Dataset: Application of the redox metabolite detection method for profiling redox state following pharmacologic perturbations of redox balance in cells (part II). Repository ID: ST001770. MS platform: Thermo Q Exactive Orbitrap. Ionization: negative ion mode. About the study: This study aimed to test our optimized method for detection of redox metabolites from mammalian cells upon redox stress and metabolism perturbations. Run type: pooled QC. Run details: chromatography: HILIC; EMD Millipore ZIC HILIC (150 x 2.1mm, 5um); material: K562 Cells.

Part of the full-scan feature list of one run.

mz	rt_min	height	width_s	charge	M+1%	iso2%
129.039	13.11	8.5e4	151	-	-	-
129.056	13.11	8.0e4	348	-	-	-
112.988	13.11	7.2e4	9	-	-	-
561.492	13.11	6.8e4	6	-	-	-
116.072	13.11	6.3e4	78	-	-	-
272.472	13.11	6.0e4	10	-	-	-
106.996	13.15	6.0e5	11	-	-	-
118.952	13.15	1.1e5	65	-	-	-
386.034	13.15	9.5e4	12	-	-	-
212.990	13.15	6.3e4	28	-	-	-
559.932	13.17	8.3e4	20	-	-	-
543.952	13.18	9.3e5	21	1	27	15
453.067	13.18	5.6e5	11	1	15	3
361.042	13.18	4.0e5	13	1	9	-
226.030	13.18	2.9e5	12	2	14	-
271.473	13.18	2.7e5	22	2	30	-
442.018	13.18	1.4e5	19	1	14	-
88.004	13.18	9.0e4	350	-	-	-
182.010	13.18	8.9e4	192	-	-	-
663.914	13.18	8.6e4	20	1	27	-
152.927	13.18	7.9e4	39	-	-	-
240.871	13.18	6.8e4	10	-	-	-
565.935	13.22	1.4e5	20	1	30	19
641.931	13.22	9.4e4	23	1	26	-
475.049	13.22	8.2e4	11	-	-	-
112.052	13.26	1.8e5	83	-	-	-
240.054	13.26	1.2e5	11	-	-	-
349.042	13.26	9.5e4	15	-	-	-
356.027	13.26	6.8e4	18	-	-	-
323.147	13.29	6.0e4	15	-	-	-
189.004	13.33	8.7e5	13	1	7	-
122.968	13.33	1.3e5	63	-	-	-
192.920	13.33	7.9e4	33	-	-	-
118.005	13.33	7.5e4	120	-	-	-
222.915	13.33	7.2e4	30	-	-	-
94.981	13.36	1.0e6	57	-	-	-
154.015	13.36	3.4e5	91	-	-	-
224.916	13.36	1.0e5	25	-	-	-
295.886	13.36	9.9e4	18	-	-	-
122.033	13.36	8.7e4	146	-	-	-
297.883	13.36	8.5e4	13	-	-	-
176.942	13.36	7.8e4	35	-	-	-
153.067	13.47	1.7e5	33	-	-	-
188.940	13.47	1.1e5	50	-	-	-
133.014	13.51	1.5e5	111	-	-	-
158.127	13.51	7.3e4	350	-	-	-
313.186	13.55	1.8e5	15	1	13	-
219.067	13.55	7.6e4	24	-	-	-
243.081	13.55	5.8e4	17	-	-	-
347.026	13.58	3.0e5	24	-	-	-
265.057	13.58	2.5e5	17	1	6	-
185.091	13.58	1.3e5	17	-	-	-
187.966	13.58	1.3e5	15	-	-	-
287.039	13.58	8.4e4	17	-	-	-
136.965	13.58	8.1e4	24	-	-	-
385.017	13.58	6.6e4	17	-	-	-
203.089	13.62	1.2e5	24	-	-	-
146.046	13.62	8.4e4	24	-	-	-
153.113	13.62	7.5e4	17	-	-	-
240.052	13.66	5.3e5	11	1	9	-
229.959	13.66	2.2e5	22	-	-	-
159.528	13.66	2.0e5	11	2	13	-
462.005	13.66	1.2e5	13	1	12	-
342.045	13.68	8.9e5	13	1	12	2
364.027	13.68	2.1e5	12	1	12	-
386.009	13.68	6.2e4	14	-	-	-
111.009	13.69	3.8e5	39	1	8	-
440.022	13.69	2.2e5	13	1	14	-
216.052	13.69	2.1e5	13	-	-	-
127.004	13.69	1.5e5	39	-	-	-
110.025	13.69	1.3e5	44	-	-	-
663.118	13.69	7.9e4	9	1	31	-
483.986	13.69	6.3e4	15	-	-	-
358.010	13.69	6.1e4	12	1	29	-
101.061	13.73	1.6e5	67	-	-	-
161.009	13.76	8.2e4	70	-	-	-
156.943	13.84	1.3e5	63	-	-	-
131.083	13.84	1.2e5	7	-	-	-
222.915	13.84	7.1e4	16	-	-	-
180.958	13.84	6.3e4	44	-	-	-
228.932	13.84	6.3e4	11	-	-	-
140.966	13.87	7.3e4	20	-	-	-
315.046	13.95	1.2e5	10	-	-	-
301.051	13.95	8.9e4	10	-	-	-
295.034	13.95	7.5e4	11	-	-	-
516.967	13.95	6.0e4	37	-	-	-
279.069	13.95	5.9e4	10	-	-	-
235.079	13.98	1.9e5	13	-	-	-
253.077	13.98	9.4e4	12	1	15	-
407.145	13.98	7.1e4	10	-	-	-
293.064	14.00	3.9e5	17	1	7	-
115.004	14.02	1.8e5	111	-	-	-
239.140	14.04	9.5e4	94	-	-	-
121.030	14.06	7.3e5	37	-	-	-
91.022	14.06	6.4e5	37	-	-	-
293.176	14.06	3.1e5	115	1	19	-
173.096	14.06	2.4e5	19	-	-	-
154.062	14.06	2.4e5	37	-	-	-
185.112	14.06	1.2e5	361	-	-	-
93.035	14.06	1.2e5	199	-	-	-
173.093	14.06	9.9e4	17	-	-	-
112.988	14.06	7.6e4	50	-	-	-
135.045	14.06	7.5e4	350	-	-	-
271.081	14.09	3.3e5	36	-	-	-
235.122	14.09	2.6e5	90	1	16	-
71.014	14.09	1.2e5	273	-	-	-
238.128	14.09	7.8e4	13	-	-	-
95.980	14.09	7.1e4	214	-	-	-
163.025	14.09	6.8e4	78	-	-	-
294.135	14.11	6.6e4	38	-	-	-
543.296	14.13	1.6e5	20	-	-	-
173.115	14.13	1.1e5	17	-	-	-
251.094	14.13	9.5e4	40	-	-	-
433.175	14.13	8.0e4	25	-	-	-
143.108	14.16	8.7e5	78	-	-	-
619.308	14.16	5.5e5	23	1	29	-
445.194	14.16	3.5e5	28	-	-	-
717.426	14.16	3.2e5	22	1	26	-
213.085	14.16	2.2e5	43	-	-	-
385.163	14.16	1.6e5	29	1	11	-
739.405	14.16	1.1e5	19	1	38	-
249.150	14.16	1.1e5	365	-	-	-
557.306	14.16	8.9e4	18	1	28	-
195.051	14.16	6.9e4	39	-	-	-
733.391	14.16	6.8e4	15	-	-	-
221.155	14.16	6.6e4	11	-	-	-
77.274	14.16	6.3e4	17	-	-	-
174.102	14.20	7.0e5	22	1	7	-
237.125	14.20	4.4e5	98	-	-	-
135.030	14.20	3.9e5	52	-	-	-
173.112	14.20	3.1e5	24	-	-	-
173.098	14.20	2.9e5	19	-	-	-
183.113	14.20	2.8e5	22	-	-	-
169.099	14.20	2.7e5	35	-	-	-
145.014	14.20	2.4e5	43	-	-	-
173.111	14.20	2.2e5	22	-	-	-
543.311	14.20	1.9e5	23	1	22	-
869.558	14.20	1.5e5	15	1	47	-
891.539	14.20	1.3e5	19	1	45	-
76.970	14.20	1.3e5	356	-	-	-
544.297	14.20	8.8e4	19	-	-	-
124.040	14.20	8.5e4	68	-	-	-
815.403	14.20	8.4e4	26	1	47	-
967.535	14.20	8.1e4	17	-	-	-
83.014	14.20	6.3e4	105	-	-	-
531.336	14.20	6.2e4	18	-	-	-
128.035	14.24	1.0e6	140	-	-	-
559.276	14.24	1.6e5	23	-	-	-
135.971	14.24	1.6e5	131	-	-	-
641.291	14.24	1.4e5	28	1	28	-
384.193	14.24	1.1e5	35	-	-	-
188.020	14.24	1.1e5	39	-	-	-
190.036	14.24	7.3e4	30	-	-	-
446.197	14.24	6.6e4	9	-	-	-
913.519	14.24	6.4e4	22	-	-	-
132.080	14.24	6.3e4	22	-	-	-
173.165	14.24	5.9e4	24	-	-	-
370.203	14.27	3.4e5	28	1	15	-
565.295	14.27	2.7e5	26	1	25	-
151.040	14.27	9.6e4	352	-	-	-
755.374	14.27	6.6e4	24	-	-	-
115.077	14.31	4.2e5	168	-	-	-
369.187	14.31	1.8e5	30	-	-	-
130.051	14.31	8.6e4	350	-	-	-
229.062	14.34	2.0e5	43	-	-	-
173.116	14.34	7.7e4	26	-	-	-
761.391	14.34	6.5e4	26	-	-	-
118.051	14.34	6.2e4	37	-	-	-
391.181	14.36	2.3e5	37	1	16	-
178.060	14.38	3.0e5	43	-	-	-
391.168	14.38	8.1e4	22	1	29	20
467.177	14.40	1.2e5	35	1	16	-
489.159	14.42	1.1e5	20	1	12	-
170.997	14.42	1.1e5	124	-	-	-
587.276	14.42	5.9e4	10	-	-	-
73.030	14.45	4.1e5	50	-	-	-
112.988	14.45	7.3e4	13	-	-	-
295.034	14.47	7.7e4	20	-	-	-
96.970	14.49	7.0e5	37	-	-	-
172.958	14.49	1.6e5	42	-	-	-
235.079	14.53	2.4e5	25	-	-	-
253.077	14.53	1.2e5	17	1	16	-
279.069	14.53	7.2e4	20	-	-	-
315.046	14.54	1.3e5	27	-	-	-
301.051	14.54	1.1e5	25	-	-	-
264.952	14.56	1.2e5	48	-	-	-
94.981	14.63	1.1e6	28	-	-	-
213.982	14.67	5.9e5	28	1	7	-
78.959	14.67	1.3e5	15	-	-	-
187.120	14.71	1.4e5	22	-	-	-
121.030	14.74	8.3e5	28	-	-	-
73.030	14.78	3.7e5	13	-	-	-
116.929	14.78	9.5e4	55	-	-	-
100.986	14.82	2.4e5	94	-	-	-
129.019	14.85	3.8e5	9	-	-	-
166.055	14.85	3.5e5	264	-	-	-
194.906	14.85	8.4e4	37	-	-	-
112.052	14.93	1.8e5	31	-	-	-
154.015	14.93	1.5e5	155	-	-	-
91.022	14.96	5.8e5	28	-	-	-
94.993	14.96	1.8e5	105	-	-	-
78.959	14.96	1.4e5	11	-	-	-
118.952	14.96	9.8e4	221	-	-	-
152.927	14.96	8.0e4	180	-	-	-
112.937	14.96	6.0e4	13	-	-	-
216.929	15.00	8.1e4	112	-	-	-
136.950	15.00	7.4e4	171	-	-	-
258.892	15.07	5.9e4	132	-	-	-
158.944	15.11	1.3e5	234	-	-	-
112.988	15.11	6.4e4	74	-	-	-
73.030	15.22	2.9e5	11	-	-	-
129.020	15.33	2.8e5	31	-	-	-
121.030	15.36	6.6e5	66	-	-	-
94.981	15.40	9.0e5	72	-	-	-
192.920	15.44	9.7e4	206	-	-	-
89.025	15.47	4.0e5	24	-	-	-
135.030	15.55	2.8e5	35	-	-	-
78.959	15.55	1.2e5	11	-	-	-
432.943	15.60	6.2e4	18	-	-	-
96.970	15.69	5.5e5	15	-	-	-
213.982	15.73	5.0e5	35	-	-	-
89.025	15.73	4.2e5	59	-	-	-
140.966	15.73	1.2e5	77	-	-	-
214.000	15.73	1.1e5	171	-	-	-
444.948	15.77	2.6e5	23	-	-	-
143.108	15.80	7.2e5	77	-	-	-
90.971	15.84	2.7e5	28	-	-	-
135.030	15.95	2.4e5	15	-	-	-
245.954	15.95	9.7e4	24	-	-	-
99.009	15.98	1.2e5	219	-	-	-
96.970	16.06	4.7e5	46	-	-	-
141.002	16.06	9.1e4	13	-	-	-
74.994	16.13	1.4e5	186	-	-	-
166.055	16.17	3.8e5	197	-	-	-
90.971	16.17	2.7e5	33	-	-	-
135.030	16.20	2.5e5	11	-	-	-
101.061	16.28	1.5e5	18	-	-	-
363.978	16.28	7.7e4	18	1	11	-
279.233	16.42	1.2e5	4	-	-	-
156.943	16.46	2.2e5	250	-	-	-
184.961	16.53	1.4e5	221	-	-	-
135.030	16.57	2.3e5	9	-	-	-
91.022	16.64	6.0e5	50	-	-	-
140.966	16.68	1.2e5	160	-	-	-
96.970	16.71	3.9e5	13	-	-	-
73.030	16.75	3.0e5	7	-	-	-
115.077	16.82	3.4e5	26	-	-	-
129.019	16.82	2.3e5	13	-	-	-
90.971	16.90	2.6e5	13	-	-	-
121.030	16.93	5.3e5	70	-	-	-
129.019	16.93	2.4e5	18	-	-	-
89.024	16.97	3.9e5	24	-	-	-
73.030	17.01	3.2e5	15	-	-	-
94.993	17.01	2.8e5	131	-	-	-
176.942	17.04	1.1e5	234	-	-	-
78.959	17.04	9.6e4	123	-	-	-
73.030	17.12	3.0e5	15	-	-	-
154.960	17.12	7.1e4	169	-	-	-
128.035	17.23	9.4e5	70	-	-	-
96.970	17.23	3.8e5	18	-	-	-
135.030	17.26	2.9e5	33	-	-	-
129.019	17.26	2.3e5	20	-	-	-
96.970	17.34	3.7e5	20	-	-	-
75.009	17.34	1.3e5	77	-	-	-
250.948	17.37	1.1e5	177	-	-	-
162.961	17.37	8.6e4	175	-	-	-
115.077	17.41	3.6e5	57	-	-	-
73.030	17.41	3.1e5	22	-	-	-
135.030	17.41	2.5e5	11	-	-	-
100.986	17.41	2.4e5	72	-	-	-
129.019	17.59	2.2e5	53	-	-	-
122.968	17.66	2.0e5	195	-	-	-
172.971	17.66	9.8e4	188	-	-	-
90.971	17.70	2.6e5	96	-	-	-
91.022	17.74	5.3e5	9	-	-	-
73.030	17.77	3.3e5	9	-	-	-
96.970	17.77	3.3e5	20	-	-	-
74.994	17.77	1.5e5	79	-	-	-
154.015	17.85	8.9e4	79	-	-	-
394.966	17.88	7.4e5	31	1	17	-
73.030	17.88	2.9e5	7	-	-	-
100.986	17.92	2.7e5	22	-	-	-
73.030	17.99	3.3e5	9	-	-	-
96.970	17.99	3.1e5	26	-	-	-
254.919	17.99	7.7e4	149	-	-	-
396.961	17.99	7.2e4	26	-	-	-
94.993	18.10	3.4e5	24	-	-	-
135.030	18.10	2.5e5	39	-	-	-
101.061	18.10	1.7e5	146	-	-	-
194.953	18.10	8.1e4	156	-	-	-
128.035	18.14	8.7e5	59	-	-	-
91.022	18.14	5.9e5	26	-	-	-
89.025	18.14	3.7e5	15	-	-	-
80.965	18.14	1.8e5	81	-	-	-
102.056	18.14	6.8e4	243	-	-	-
100.986	18.17	3.3e5	11	-	-	-
122.968	18.25	2.6e5	39	-	-	-
180.958	18.28	1.4e5	239	-	-	-
162.960	18.32	1.4e5	46	-	-	-
115.077	18.39	3.8e5	33	-	-	-
156.909	18.39	1.2e5	28	-	-	-
222.915	18.47	1.7e5	232	-	-	-
224.916	18.47	1.4e5	98	-	-	-
246.930	18.56	1.6e5	80	-	-	-
143.108	18.58	7.3e5	171	-	-	-
94.993	18.58	3.3e5	37	-	-	-
262.908	18.58	9.2e4	65	-	-	-
352.895	18.58	8.4e4	14	-	-	-
328.880	18.60	1.1e5	28	-	-	-
264.908	18.60	8.4e4	17	-	-	-
135.030	18.61	2.6e5	44	-	-	-
370.873	18.61	1.0e5	8	-	-	-
105.019	18.61	1.0e5	33	-	-	-
418.867	18.61	8.2e4	10	-	-	-
394.852	18.61	7.9e4	11	-	-	-
312.902	18.61	7.4e4	27	-	-	-
335.017	18.61	7.2e4	253	-	-	-
436.845	18.61	5.9e4	13	-	-	-
434.844	18.63	7.1e4	10	-	-	-
120.972	18.65	1.6e5	70	-	-	-
356.885	18.65	1.1e5	9	2	25	-
344.878	18.65	9.9e4	7	-	-	-
303.903	18.65	9.4e4	9	-	-	-
409.867	18.65	9.2e4	8	1	14	-
311.892	18.65	9.2e4	8	-	-	-
397.860	18.65	8.3e4	9	-	-	-
291.895	18.65	8.2e4	10	-	-	-
336.889	18.65	8.1e4	8	-	-	-
364.874	18.65	7.2e4	9	-	-	-
376.866	18.65	6.9e4	7	-	-	-
417.856	18.65	6.7e4	8	-	-	-
396.862	18.67	6.6e4	7	-	-	-
386.881	18.67	6.2e4	8	-	-	-
140.978	18.69	8.6e5	7	-	-	-
117.019	18.69	1.7e5	46	-	-	-
113.024	18.69	8.5e4	24	-	-	-
601.801	18.69	6.7e4	9	-	-	-
515.831	18.69	6.6e4	5	-	-	-
239.060	18.69	6.4e4	36	-	-	-
323.883	18.69	6.3e4	8	-	-	-
134.986	18.69	5.9e4	140	-	-	-
548.816	18.72	6.4e4	9	-	-	-
89.024	18.76	4.1e5	48	-	-	-
143.108	18.79	8.5e5	104	-	-	-
73.029	18.79	4.9e5	65	-	-	-
82.974	18.79	1.3e5	9	-	-	-
161.009	18.79	1.2e5	6	-	-	-
200.958	18.79	8.7e4	59	-	-	-
434.844	18.79	6.4e4	4	-	-	-
291.895	18.79	6.2e4	6	-	-	-
306.922	18.83	1.6e5	5	-	-	-
75.009	18.83	1.4e5	46	-	-	-
246.930	18.83	1.4e5	5	-	-	-
303.903	18.83	9.8e4	5	-	-	-
288.887	18.83	8.2e4	6	-	-	-
245.039	18.83	6.6e4	4	-	-	-
80.965	18.87	2.7e5	33	-	-	-
93.035	18.87	1.6e5	155	-	-	-
168.082	18.87	1.5e5	365	-	-	-
226.018	18.87	9.1e4	11	-	-	-
283.264	18.87	8.1e4	6	-	-	-
188.930	18.90	3.4e5	13	-	-	-
310.935	18.90	2.7e5	18	-	-	-
129.092	18.90	2.4e5	566	-	-	-
167.961	18.90	2.4e5	28	-	-	-
227.202	18.90	1.8e5	6	-	-	-
297.047	18.90	1.4e5	6	-	-	-
352.863	18.90	1.3e5	6	-	-	-
246.898	18.90	1.0e5	9	-	-	-
235.170	18.90	1.0e5	6	-	-	-
436.845	18.90	9.2e4	11	-	-	-
394.852	18.90	8.6e4	9	-	-	-
394.631	18.90	7.9e4	11	-	-	-
80.012	18.94	9.4e5	34	-	-	-
246.943	18.94	8.8e5	18	-	-	-
652.792	18.94	6.6e5	19	1	22	-
453.851	18.94	5.6e5	20	-	-	-
164.964	18.94	4.3e5	19	-	-	-
295.405	18.94	4.2e5	7	-	-	-
228.941	18.94	3.9e5	15	-	-	-
376.908	18.94	2.2e5	13	-	-	-
233.155	18.94	1.9e5	6	-	-	-
416.900	18.94	1.7e5	18	-	-	-
224.916	18.94	1.7e5	15	-	-	-
270.929	18.94	1.6e5	13	-	-	-
266.929	18.94	1.6e5	12	-	-	-
402.884	18.94	1.5e5	15	-	-	-
335.398	18.94	1.4e5	9	-	-	-
482.871	18.94	1.3e5	6	-	-	-
771.748	18.97	1.0e6	17	-	-	-
348.388	18.97	1.0e6	17	2	59	-
314.900	18.97	1.0e6	16	-	-	-
402.873	18.97	9.6e5	16	-	-	-
844.727	18.97	7.8e5	17	-	-	-
484.851	18.97	7.5e5	21	-	-	-
897.708	18.97	6.1e5	28	-	-	-
526.828	18.97	5.9e5	16	-	-	-
547.828	18.97	5.3e5	11	1	53	-
950.693	18.97	4.2e5	13	-	-	-
983.676	18.97	4.1e5	11	-	-	-
